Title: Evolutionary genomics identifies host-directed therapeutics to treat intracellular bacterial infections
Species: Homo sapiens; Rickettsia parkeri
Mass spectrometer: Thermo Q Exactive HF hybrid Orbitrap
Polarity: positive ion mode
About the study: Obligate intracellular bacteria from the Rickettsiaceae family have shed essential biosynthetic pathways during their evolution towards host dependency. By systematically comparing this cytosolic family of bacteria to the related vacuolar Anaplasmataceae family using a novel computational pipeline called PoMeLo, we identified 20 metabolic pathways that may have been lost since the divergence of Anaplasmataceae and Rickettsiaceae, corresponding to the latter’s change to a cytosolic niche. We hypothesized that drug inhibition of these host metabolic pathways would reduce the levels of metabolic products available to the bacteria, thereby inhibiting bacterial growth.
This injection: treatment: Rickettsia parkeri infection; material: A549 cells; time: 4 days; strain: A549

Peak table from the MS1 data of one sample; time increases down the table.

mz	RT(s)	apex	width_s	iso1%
914.6638	368	2.2e6	4	-
1530.2154	368	2.2e6	8	-
1555.2197	368	1.4e6	3	-
759.6088	369	1.1e7	5	-
848.6529	369	1.1e7	6	57
1448.1447	369	9.0e6	5	104
808.6224	369	3.5e6	7	-
719.5767	369	1.7e6	10	-
1584.2306	369	8.4e6	4	91
561.5245	369	7.6e6	5	-
803.6635	369	2.1e6	6	-
1492.1077	369	1.2e6	5	-
1583.2062	369	1.1e6	2	-
1546.1311	369	1.1e6	3	-
538.5393	369	9.4e5	5	-
940.6799	369	9.2e5	3	-
658.5409	370	8.9e6	5	-
1558.2148	370	6.2e6	6	-
1472.1065	370	4.4e6	6	-
1434.0932	370	2.3e6	5	104
1487.1666	370	1.9e6	4	-
888.6480	370	1.8e6	7	-
724.5262	370	1.8e6	7	-
364.2608	370	1.7e6	5	-
816.6279	370	1.4e6	4	-
702.8884	370	1.2e6	3	-
462.2980	370	2.4e6	7	-
862.6317	370	1.7e6	6	-
870.6698	370	1.2e6	4	-
1501.1736	370	3.9e6	12	-
562.5279	370	3.2e6	5	-
480.3084	370	1.8e6	5	-
1443.0989	370	1.3e6	3	-
1564.1668	371	7.6e6	4	105
1430.0952	371	6.9e6	5	79
1522.1195	371	4.1e6	5	95
1473.1115	371	4.1e6	5	-
659.5445	371	3.7e6	5	30
339.2892	371	2.5e6	6	-
809.6247	371	2.2e6	7	-
